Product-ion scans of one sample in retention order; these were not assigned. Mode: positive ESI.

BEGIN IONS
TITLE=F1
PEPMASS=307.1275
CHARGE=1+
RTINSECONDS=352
52.0748 1
93.0701 2
159.0394 59
180.1075 2
307.1281 100
END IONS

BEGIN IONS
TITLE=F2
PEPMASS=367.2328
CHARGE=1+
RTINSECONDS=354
71.9335 4
95.0855 6
109.1010 8
121.1012 5
156.9940 5
159.1169 5
171.0810 6
173.0960 44
199.1123 7
282.0533 5
349.2232 5
367.2377 100
END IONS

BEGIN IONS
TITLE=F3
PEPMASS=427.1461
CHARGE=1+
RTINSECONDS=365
81.0704 4
95.0859 4
149.0962 30
359.1597 100
360.1650 13
394.1672 2
END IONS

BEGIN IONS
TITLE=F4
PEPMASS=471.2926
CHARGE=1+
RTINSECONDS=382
135.1801 66
288.7464 62
300.1697 100
364.8725 75
428.4231 84
429.2961 68
440.4705 63
END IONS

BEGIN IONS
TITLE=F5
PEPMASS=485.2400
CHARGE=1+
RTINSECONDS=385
65.0360 4
80.9481 100
91.9094 4
109.9971 3
138.8631 4
172.8221 4
225.7715 4
261.7747 4
268.9351 4
427.2834 39
END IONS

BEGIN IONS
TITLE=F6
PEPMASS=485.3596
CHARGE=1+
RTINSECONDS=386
64.9780 2
80.9482 12
129.1147 2
427.2799 5
435.2397 3
485.3627 100
END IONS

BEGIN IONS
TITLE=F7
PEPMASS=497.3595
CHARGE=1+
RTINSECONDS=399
54.9595 3
345.2410 20
455.3141 8
456.3165 16
497.3647 100
END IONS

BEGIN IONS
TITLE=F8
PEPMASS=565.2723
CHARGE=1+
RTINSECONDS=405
50.9693 3
60.8965 3
64.9778 24
90.9769 4
91.9097 3
95.0855 3
98.9846 5
117.9410 3
155.0108 6
158.9642 70
241.0076 3
429.2980 100
430.3033 13
470.3340 3
525.9008 4
END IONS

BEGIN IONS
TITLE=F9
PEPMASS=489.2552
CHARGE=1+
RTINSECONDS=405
71.0857 4
80.9480 33
82.9451 79
90.9765 28
250.8190 4
252.1005 4
366.7779 4
387.9976 4
421.2698 100
422.2723 24
489.2560 21
END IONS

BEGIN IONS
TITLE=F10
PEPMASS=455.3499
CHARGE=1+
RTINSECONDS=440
310.1700 41
355.2606 100
END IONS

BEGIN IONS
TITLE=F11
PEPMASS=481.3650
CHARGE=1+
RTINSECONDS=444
91.9127 4
105.9664 3
191.1042 7
329.2453 12
481.3704 100
END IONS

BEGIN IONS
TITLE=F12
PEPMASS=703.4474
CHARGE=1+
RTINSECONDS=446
70.0656 91
131.1084 6
182.9243 5
183.1503 5
226.9529 11
229.1548 100
281.7111 6
308.8479 6
END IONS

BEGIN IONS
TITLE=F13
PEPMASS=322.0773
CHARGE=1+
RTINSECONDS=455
267.0009 2
281.0489 13
283.0297 17
284.0288 2
299.0616 100
300.0623 14
END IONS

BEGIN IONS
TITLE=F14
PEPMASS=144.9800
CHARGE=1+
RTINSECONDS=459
62.9295 18
103.9557 12
121.9662 100
144.9822 5
END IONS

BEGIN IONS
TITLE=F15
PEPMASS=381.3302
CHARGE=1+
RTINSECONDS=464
86.0760 6
119.9546 7
124.0972 7
129.0479 29
139.8460 7
145.0430 12
341.2459 9
381.3328 100
END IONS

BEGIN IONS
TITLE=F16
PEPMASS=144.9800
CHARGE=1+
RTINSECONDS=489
62.9295 20
103.9557 13
121.9663 100
144.9823 6
END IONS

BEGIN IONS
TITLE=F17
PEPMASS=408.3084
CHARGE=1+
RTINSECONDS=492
81.0188 100
94.0265 32
108.0422 4
113.0085 11
122.0574 11
127.0243 4
136.0734 9
150.0889 11
164.1049 12
178.1210 10
192.1363 10
206.1521 10
236.1620 18
248.1609 5
250.1776 71
251.1814 6
259.3033 3
266.1725 19
END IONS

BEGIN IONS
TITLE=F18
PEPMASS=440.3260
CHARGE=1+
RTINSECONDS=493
90.8674 1
90.9766 9
158.0341 19
158.9642 3
305.2824 11
440.3262 100
END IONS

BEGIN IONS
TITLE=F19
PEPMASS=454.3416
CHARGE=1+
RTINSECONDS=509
55.0022 1
106.0033 2
108.9143 2
127.8377 2
172.0496 18
177.8308 2
220.9592 1
305.2812 10
454.3417 100
END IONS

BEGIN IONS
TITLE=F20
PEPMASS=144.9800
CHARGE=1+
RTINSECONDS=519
62.9295 20
103.9556 12
121.9662 100
144.9822 6
END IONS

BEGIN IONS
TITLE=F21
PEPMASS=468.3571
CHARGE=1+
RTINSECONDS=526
99.0334 1
184.8883 1
186.0652 13
305.2817 9
379.7020 1
468.3578 100
END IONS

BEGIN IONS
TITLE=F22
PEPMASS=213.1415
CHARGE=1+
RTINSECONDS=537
88.0760 15
129.0481 16
131.9302 11
145.0429 34
149.9406 41
195.1316 12
213.1420 100
END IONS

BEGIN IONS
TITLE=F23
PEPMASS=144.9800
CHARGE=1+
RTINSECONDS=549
62.9295 18
103.9556 14
121.9662 100
144.9822 6
END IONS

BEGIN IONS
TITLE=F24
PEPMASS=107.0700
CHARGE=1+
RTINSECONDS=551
54.9364 6
63.9180 6
74.9996 6
75.0232 5
107.0730 100
END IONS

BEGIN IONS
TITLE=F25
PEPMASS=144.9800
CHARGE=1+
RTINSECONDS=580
62.9295 19
103.9556 12
121.9662 100
144.9822 6
END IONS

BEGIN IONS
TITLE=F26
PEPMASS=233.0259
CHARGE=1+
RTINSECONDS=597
87.9771 51
104.0084 100
105.0039 10
147.0148 9
166.2061 6
169.0457 7
END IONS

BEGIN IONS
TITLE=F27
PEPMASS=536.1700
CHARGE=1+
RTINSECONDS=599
73.0471 11
91.0575 20
149.0450 17
167.0556 45
168.0553 5
195.9711 9
221.0848 4
225.0433 4
239.0947 7
263.9578 7
281.0512 14
283.0305 5
299.0615 100
300.0611 13
331.9444 2
344.9768 11
359.0289 7
415.0363 9
END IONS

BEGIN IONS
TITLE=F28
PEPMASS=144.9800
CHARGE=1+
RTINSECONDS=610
62.9295 20
103.9556 13
121.9662 100
144.9822 7
END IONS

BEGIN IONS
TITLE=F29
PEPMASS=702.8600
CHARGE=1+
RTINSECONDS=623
90.9767 62
91.9128 9
158.9643 55
226.9519 100
362.9262 5
530.6346 4
END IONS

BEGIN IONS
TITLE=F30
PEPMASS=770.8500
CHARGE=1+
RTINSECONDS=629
90.9767 35
91.9142 7
146.1786 6
150.8145 5
158.9644 54
206.7727 6
221.7842 6
226.9520 100
234.9518 7
362.9300 7
END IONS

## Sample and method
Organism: Rattus norvegicus
Instrument: Q Exactive
Preparation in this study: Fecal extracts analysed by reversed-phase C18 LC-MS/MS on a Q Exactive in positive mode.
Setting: normal light-dark cycle
Material: feces
Treatment: prebiotic diet
Dataset: ONR Primary - Rat - fecal
